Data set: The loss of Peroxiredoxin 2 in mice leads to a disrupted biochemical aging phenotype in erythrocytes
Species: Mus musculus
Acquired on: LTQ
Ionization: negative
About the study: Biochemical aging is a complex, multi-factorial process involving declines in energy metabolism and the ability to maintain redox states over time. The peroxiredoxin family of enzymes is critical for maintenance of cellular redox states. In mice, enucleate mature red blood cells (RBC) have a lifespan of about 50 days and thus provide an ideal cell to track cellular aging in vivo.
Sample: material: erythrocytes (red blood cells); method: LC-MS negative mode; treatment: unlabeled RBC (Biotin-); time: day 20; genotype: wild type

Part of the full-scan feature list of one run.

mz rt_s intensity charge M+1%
310.5 371 5.3e3 - -
692.9 371 5.3e3 - -
218.2 371 4.9e3 - -
778.3 371 4.5e3 - -
266.3 371 4.4e3 - -
772.7 371 3.9e3 - -
701.5 371 3.9e3 - -
240.2 371 3.5e3 - -
678.8 371 3.4e3 - -
607.6 371 2.5e3 - -
774.6 372 9.7e3 1 71
877.6 372 7.2e3 - -
460.1 372 6.7e3 - -
354.7 372 6.7e3 - -
638.5 372 6.5e3 - -
709.7 372 5.9e3 - -
849.3 372 5.2e3 - -
235.2 372 5.2e3 - -
439.5 372 5.0e3 - -
156.2 372 4.9e3 - -
421.2 372 4.8e3 - -
481.2 372 4.8e3 - -
704.9 372 4.7e3 - -
639.4 372 4.6e3 - -
427.3 372 3.7e3 - -
110.2 372 3.0e3 - -
389.5 372 2.3e3 - -
442.8 372 9.7e3 - -
803.5 372 9.4e3 - -
392.6 372 8.3e3 - -
843.6 372 6.2e3 - -
735.2 372 5.8e3 - -
553.7 372 5.4e3 - -
394.6 372 4.7e3 - -
692.1 372 4.6e3 - -
259.4 372 4.2e3 - -
507.5 372 4.1e3 - -
391.2 372 3.9e3 - -
707.3 372 3.4e3 - -
379.3 372 3.3e3 - -
520.6 372 3.0e3 - -
907.6 372 2.7e3 - -
731.6 373 9.0e3 - -
353.3 373 8.2e3 - -
407.4 373 7.6e3 - -
413.5 373 5.3e3 - -
689.7 373 5.1e3 - -
675.3 373 4.1e3 - -
606.6 373 3.6e3 - -
595.3 373 3.3e3 - -
335.4 373 3.3e3 - -
627.2 373 3.2e3 - -
623.7 373 2.7e3 - -
879.9 373 1.0e4 - -
415.3 373 9.2e3 - -
878.1 373 5.8e3 - -
663.9 373 5.6e3 - -
776.7 373 4.8e3 - -
397.7 373 4.1e3 - -
824.4 373 4.0e3 1 58
304.3 373 3.7e3 - -
349.4 373 3.7e3 - -
504.7 373 3.3e3 - -
691.1 373 3.0e3 - -
325.3 374 9.0e3 - -
749.7 374 5.3e3 - -
738.5 374 5.0e3 - -
742.6 374 4.8e3 - -
263.2 374 2.9e3 - -
854.7 374 2.7e3 - -
733.7 374 2.2e3 - -
812.6 374 2.1e3 - -
917.5 374 1.6e3 - -
794.2 374 1.5e4 1 46
808.2 374 1.4e4 - -
901.7 374 9.8e3 - -
242.3 374 8.9e3 - -
889.2 374 6.7e3 - -
414.3 374 3.5e3 - -
857.3 374 1.3e4 - -
810.5 374 1.0e4 - -
868.2 374 7.2e3 1 53
836.0 374 6.8e3 1 50
870.3 374 5.2e3 - -
690.5 374 4.0e3 - -
368.5 374 3.4e3 - -
678.4 374 3.2e3 - -
584.7 374 3.1e3 - -
668.0 374 3.1e3 - -
238.2 374 2.7e3 - -
534.7 374 2.3e3 - -
611.2 374 2.1e3 - -
736.6 375 5.8e3 1 71
856.3 375 4.6e3 - -
636.8 375 3.8e3 - -
828.3 375 3.4e3 - -
644.7 375 3.3e3 - -
667.3 375 3.2e3 - -
622.4 375 2.9e3 - -
951.6 375 1.9e3 - -
736.3 375 9.0e3 1 46
441.7 375 5.1e3 - -
439.9 375 4.7e3 - -
843.2 375 4.6e3 - -
204.5 375 4.4e3 - -
341.2 375 3.7e3 - -
700.5 375 3.2e3 - -
694.0 375 2.3e3 - -
492.4 375 2.1e3 - -
490.4 375 2.1e3 - -
554.5 376 9.6e3 - -
677.7 376 7.5e3 - -
506.9 376 7.0e3 1 35
354.6 376 5.4e3 - -
778.6 376 4.4e3 1 58
680.0 376 4.4e3 - -
337.4 376 3.7e3 - -
896.4 376 3.1e3 - -
591.6 376 3.0e3 - -
916.5 376 3.0e3 - -
361.1 376 2.8e3 - -
536.6 376 2.7e3 1 48
468.9 376 2.7e3 - -
957.2 376 2.5e3 - -
926.2 376 1.5e3 - -
555.6 376 7.6e3 - -
901.9 376 6.6e3 - -
442.3 376 5.8e3 - -
461.4 376 5.8e3 - -
192.2 376 5.6e3 - -
804.4 376 3.6e3 - -
904.8 376 3.6e3 - -
822.5 376 3.5e3 - -
633.9 376 2.6e3 - -
393.4 376 2.0e3 - -
710.6 376 1.9e3 - -
744.7 376 1.9e3 - -
425.3 376 1.3e4 - -
338.8 376 1.2e4 - -
877.8 376 6.8e3 - -
426.4 376 6.3e3 - -
666.5 376 4.6e3 - -
397.3 376 4.2e3 - -
412.5 376 4.2e3 - -
455.3 376 4.1e3 - -
570.6 376 3.4e3 - -
387.7 376 3.2e3 - -
930.9 376 2.7e3 - -
456.8 376 2.5e3 - -
870.1 376 2.4e3 - -
433.4 376 2.3e3 - -
679.2 376 2.1e3 - -
651.5 376 1.8e3 - -
695.7 376 1.4e3 - -
296.4 377 5.0e3 - -
373.6 377 4.9e3 - -
427.6 377 4.2e3 - -
441.4 377 4.1e3 - -
392.4 377 2.7e3 - -
681.4 377 2.1e3 - -
290.3 377 1.9e3 - -
250.4 377 8.6e3 - -
366.5 377 4.9e3 - -
390.9 377 3.8e3 - -
481.5 377 3.8e3 - -
305.3 378 3.1e3 - -
464.8 378 1.8e3 - -
312.5 378 5.8e3 - -
462.5 378 2.5e3 - -
843.5 378 1.4e3 - -
440.6 379 6.5e3 1 44
442.7 379 5.9e3 - -
484.6 379 4.7e3 - -
420.3 379 3.1e3 - -
370.2 379 2.4e3 - -
427.2 379 2.1e3 - -
463.6 379 1.4e3 - -
262.3 379 4.5e3 - -
394.4 379 3.2e3 - -
386.5 379 3.1e3 - -
462.9 379 2.6e3 - -
432.6 379 2.5e3 - -
306.5 379 2.5e3 - -
260.3 379 2.2e3 - -
508.6 379 2.2e3 - -
322.3 379 1.4e3 - -
507.8 379 1.4e3 - -
638.3 379 1.3e3 - -
451.0 379 5.1e3 - -
220.3 379 5.0e3 - -
378.2 379 3.3e3 - -
322.7 379 2.9e3 - -
585.6 379 2.4e3 - -
436.6 379 2.3e3 - -
512.5 379 2.0e3 - -
494.8 379 1.8e3 - -
422.3 379 1.7e3 - -
471.2 379 1.7e3 - -
826.2 379 1.4e3 - -
400.9 380 1.0e4 1 36
